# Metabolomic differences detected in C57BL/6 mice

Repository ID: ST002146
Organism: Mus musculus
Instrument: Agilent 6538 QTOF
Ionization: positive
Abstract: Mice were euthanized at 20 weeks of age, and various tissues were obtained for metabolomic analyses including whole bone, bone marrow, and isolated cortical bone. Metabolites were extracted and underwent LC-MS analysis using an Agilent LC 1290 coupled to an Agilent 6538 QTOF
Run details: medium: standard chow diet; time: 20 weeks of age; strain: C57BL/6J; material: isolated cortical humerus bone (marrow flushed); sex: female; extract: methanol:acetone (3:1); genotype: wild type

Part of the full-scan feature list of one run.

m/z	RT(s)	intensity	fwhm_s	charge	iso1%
425.748	307	3.1e3	8	-	-
488.229	307	2.8e3	12	-	-
715.957	307	2.7e3	8	-	-
417.237	307	2.5e3	7	-	-
348.007	307	2.3e3	30	-	-
265.105	307	2.0e3	22	-	-
889.511	307	2.0e3	25	1	62
201.932	307	1.8e3	10	-	-
1221.980	307	1.4e3	53	-	-
356.998	307	1.3e3	7	-	-
856.534	308	5.4e3	5	1	64
828.502	308	4.8e3	12	1	48
861.536	308	4.1e3	23	-	-
288.074	308	3.4e3	8	-	-
444.272	308	3.0e3	10	-	-
271.960	308	2.8e3	27	-	-
742.932	308	2.8e3	5	-	-
872.515	308	1.8e3	15	-	-
230.134	308	1.8e3	16	-	-
439.761	308	1.7e3	7	-	-
341.023	308	1.3e3	8	-	-
903.497	308	1.3e3	16	-	-
165.985	310	6.0e3	12	-	-
874.489	310	5.2e3	20	1	57
453.164	310	3.8e3	27	-	-
399.353	310	2.2e3	11	-	-
721.542	310	2.1e3	8	-	-
799.539	310	1.8e3	5	-	-
289.119	310	1.7e3	8	-	-
864.560	310	1.7e3	8	-	-
429.365	310	1.6e3	37	-	-
904.501	310	1.5e3	56	-	-
538.511	310	1.5e3	49	-	-
890.501	310	1.5e3	10	-	-
845.538	310	1.3e3	8	-	-
899.480	310	1.3e3	12	-	-
112.895	311	8.1e3	30	-	-
148.110	311	7.1e3	63	-	-
771.507	311	4.7e3	23	-	-
332.034	311	3.7e3	23	-	-
288.068	311	2.5e3	14	-	-
875.487	311	2.5e3	18	-	-
918.455	311	1.7e3	15	-	-
869.546	311	1.5e3	8	-	-
913.508	311	1.4e3	12	-	-
850.648	311	1.4e3	12	-	-
906.501	311	1.4e3	30	-	-
960.431	311	1.3e3	15	-	-
808.503	312	8.1e3	22	1	55
576.468	312	2.7e3	31	-	-
246.163	312	2.6e3	10	-	-
902.480	312	2.5e3	23	1	75
135.102	312	2.0e3	30	-	-
873.470	312	2.0e3	14	-	-
349.176	312	1.4e3	27	-	-
856.499	314	4.3e3	16	-	-
310.052	314	4.1e3	14	-	-
409.276	314	3.1e3	12	-	-
688.595	314	2.5e3	29	-	-
884.528	314	2.3e3	35	-	-
864.579	314	2.1e3	8	1	68
351.044	314	2.1e3	14	-	-
578.515	314	2.0e3	27	-	-
660.559	314	1.9e3	15	-	-
471.129	314	1.6e3	11	-	-
419.271	314	1.5e3	25	-	-
687.573	314	1.5e3	7	-	-
900.490	314	1.5e3	11	-	-
296.289	314	1.5e3	19	-	-
849.650	314	1.4e3	7	-	-
819.527	314	1.3e3	8	-	-
650.639	314	1.3e3	30	-	-
176.002	315	7.8e3	14	-	-
880.496	315	7.4e3	23	1	63
371.320	315	6.0e3	12	-	-
832.501	315	4.4e3	26	-	-
554.282	315	4.2e3	12	1	40
896.471	315	3.5e3	23	1	61
686.580	315	3.3e3	7	-	-
862.542	315	3.3e3	27	-	-
393.302	315	3.1e3	10	-	-
130.155	315	3.1e3	37	-	-
288.221	315	2.8e3	14	-	-
268.257	315	2.6e3	10	-	-
618.368	315	2.6e3	12	-	-
826.491	315	2.1e3	8	-	-
731.572	315	1.9e3	7	-	-
848.469	315	1.9e3	31	-	-
604.497	315	1.8e3	38	-	-
660.380	315	1.5e3	14	-	-
530.279	316	5.1e3	12	-	-
634.366	316	3.4e3	11	-	-
684.558	316	2.0e3	42	-	-
603.532	316	1.7e3	12	-	-
164.925	316	1.6e3	26	-	-
690.385	316	1.6e3	14	-	-
153.116	316	1.5e3	7	-	-
558.309	316	1.4e3	10	-	-
272.190	316	1.3e3	5	-	-
740.441	318	7.2e3	5	2	81
